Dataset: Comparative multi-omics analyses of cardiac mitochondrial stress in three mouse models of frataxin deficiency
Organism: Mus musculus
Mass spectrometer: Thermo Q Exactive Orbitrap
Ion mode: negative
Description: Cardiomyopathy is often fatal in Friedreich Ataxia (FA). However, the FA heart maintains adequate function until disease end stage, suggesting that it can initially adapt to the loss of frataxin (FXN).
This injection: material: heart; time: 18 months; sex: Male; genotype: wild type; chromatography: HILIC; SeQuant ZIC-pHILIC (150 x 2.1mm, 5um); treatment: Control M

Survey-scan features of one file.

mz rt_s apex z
122.061 166 1.7e4 -
193.050 166 1.5e4 -
159.041 166 1.4e4 -
137.892 166 1.3e4 -
141.092 168 3.4e4 -
101.981 168 1.7e4 -
154.034 168 1.6e4 -
214.988 170 3.1e4 -
242.007 170 2.6e4 -
177.048 170 2.2e4 -
125.900 170 2.0e4 -
258.117 170 2.0e4 -
166.025 170 1.8e4 -
149.984 170 1.6e4 -
193.014 170 1.5e4 -
132.057 170 1.5e4 -
121.944 171 5.3e4 -
260.096 171 4.9e4 -
109.007 171 4.0e4 -
139.023 171 3.1e4 -
112.048 171 2.0e4 -
132.038 171 2.0e4 -
194.082 171 1.7e4 -
82.030 171 1.6e4 -
212.056 171 1.6e4 -
149.977 171 1.6e4 -
303.037 171 1.5e4 -
256.101 172 3.6e4 -
149.946 172 3.3e4 -
253.050 172 3.2e4 -
94.925 172 2.5e4 -
166.054 172 1.9e4 -
163.061 172 1.5e4 -
148.023 172 1.5e4 -
236.096 174 7.5e4 1
149.989 174 7.4e4 -
143.991 174 2.0e4 -
329.233 174 1.9e4 -
83.014 174 1.5e4 -
329.176 174 1.4e4 -
200.129 175 3.2e4 -
121.041 175 3.0e4 -
171.077 175 1.6e4 -
125.044 175 1.6e4 -
213.067 175 1.5e4 -
125.097 176 3.4e4 -
230.049 176 2.8e4 -
144.992 176 2.7e4 -
274.076 176 2.0e4 -
209.057 176 1.9e4 -
139.076 176 1.9e4 -
138.039 176 1.7e4 -
241.073 178 1.1e5 -
169.087 178 9.7e4 -
359.190 178 7.5e4 -
190.108 178 6.2e4 -
330.057 178 5.6e4 -
225.113 178 4.2e4 -
229.144 178 3.4e4 -
203.002 178 3.1e4 -
189.113 178 2.4e4 -
205.072 178 1.8e4 -
199.072 178 1.6e4 -
188.039 179 1.5e5 1
145.087 179 1.5e5 -
405.264 179 8.6e4 1
596.287 179 7.3e4 1
185.028 179 7.0e4 -
127.076 179 6.1e4 -
572.242 179 6.0e4 1
354.134 179 3.5e4 -
468.259 179 2.6e4 -
213.113 179 2.5e4 -
199.097 179 2.1e4 -
227.129 179 2.0e4 -
203.046 179 1.9e4 -
108.020 179 1.7e4 -
137.967 179 1.7e4 -
395.089 179 1.5e4 -
166.062 179 1.3e4 -
331.191 180 6.3e4 -
451.306 180 4.6e4 -
311.223 180 3.9e4 -
330.134 180 2.8e4 -
175.097 180 2.8e4 -
132.900 180 2.7e4 -
536.266 180 2.6e4 -
199.061 180 2.4e4 -
228.160 180 2.2e4 -
115.023 180 1.7e4 -
269.212 180 1.6e4 -
232.082 180 1.6e4 -
599.261 181 6.4e4 1
207.012 181 2.8e4 -
194.906 181 1.4e4 -
232.065 183 6.8e4 -
169.834 183 3.8e4 -
109.000 183 3.7e4 -
211.134 183 3.7e4 -
167.836 183 2.9e4 -
197.808 183 2.6e4 -
171.831 183 1.8e4 -
195.811 183 1.7e4 -
119.039 183 1.5e4 -
209.949 184 4.4e4 -
500.268 185 2.2e4 -
232.046 187 2.1e4 -
150.004 187 2.0e4 -
198.077 187 1.9e4 -
174.829 187 1.5e4 -
132.868 187 1.4e4 -
254.013 188 1.8e4 -
200.056 188 1.7e4 -
156.965 188 1.5e4 -
257.969 189 3.1e4 -
173.057 189 1.5e4 -
100.985 189 1.4e4 -
356.103 190 4.3e4 -
197.963 190 4.2e4 -
194.988 190 3.8e4 -
100.012 190 1.7e4 -
296.082 190 1.7e4 -
183.066 192 1.5e4 -
149.977 192 1.5e4 -
131.054 192 1.5e4 -
149.989 193 5.9e4 -
177.905 193 1.5e4 -
336.037 194 7.3e4 -
119.039 194 1.4e4 -
170.010 194 1.4e4 -
211.097 196 1.8e4 -
395.089 196 1.7e4 -
253.093 197 1.6e4 -
187.072 197 1.3e4 -
303.037 198 1.6e4 -
197.056 200 1.9e4 -
102.028 200 1.8e4 -
119.976 200 1.6e4 -
119.039 200 1.6e4 -
205.072 200 1.4e4 -
149.988 201 7.8e4 -
103.004 201 1.8e4 -
109.034 202 2.0e4 -
337.040 202 1.6e4 -
205.035 202 1.5e4 -
210.054 202 1.4e4 -
119.025 204 1.9e4 -
128.039 204 1.7e4 -
283.028 204 1.3e4 -
406.267 205 1.7e4 -
163.061 205 1.7e4 -
74.962 206 1.4e4 -
234.098 208 1.2e5 -
177.034 208 1.8e4 -
170.010 208 1.5e4 -
149.946 209 3.0e4 -
209.990 209 1.7e4 -
128.018 209 1.5e4 -
220.082 209 1.4e4 -
118.904 211 3.7e4 -
116.907 211 3.6e4 -
132.038 211 2.0e4 -
116.080 211 1.7e4 -
160.897 211 1.7e4 -
117.075 211 1.6e4 -
130.060 211 1.6e4 -
173.056 211 1.5e4 -
304.078 213 5.9e4 -
162.894 213 1.6e4 -
207.030 213 1.3e4 -
121.041 214 8.5e4 -
208.065 214 3.6e4 -
174.023 214 2.5e4 -
177.048 214 2.3e4 -
119.025 214 2.2e4 -
195.030 214 1.4e4 -
431.047 214 1.3e4 -
147.946 215 1.7e4 -
187.015 215 1.5e4 -
145.999 215 1.5e4 -
242.086 217 1.4e4 -
194.955 217 1.4e4 -
176.093 219 2.0e4 -
157.025 219 1.9e4 -
159.041 219 1.6e4 -
239.140 219 1.5e4 -
222.937 219 1.5e4 -
183.102 219 1.4e4 -
127.034 219 1.4e4 -
218.103 219 1.4e4 -
189.040 219 1.3e4 -
149.988 221 7.9e4 -
109.000 221 4.1e4 -
119.025 221 1.4e4 -
241.083 222 1.2e5 -
157.014 222 1.9e4 -
166.025 222 1.7e4 -
107.956 222 1.4e4 -
277.059 223 1.4e5 -
301.104 223 8.9e4 -
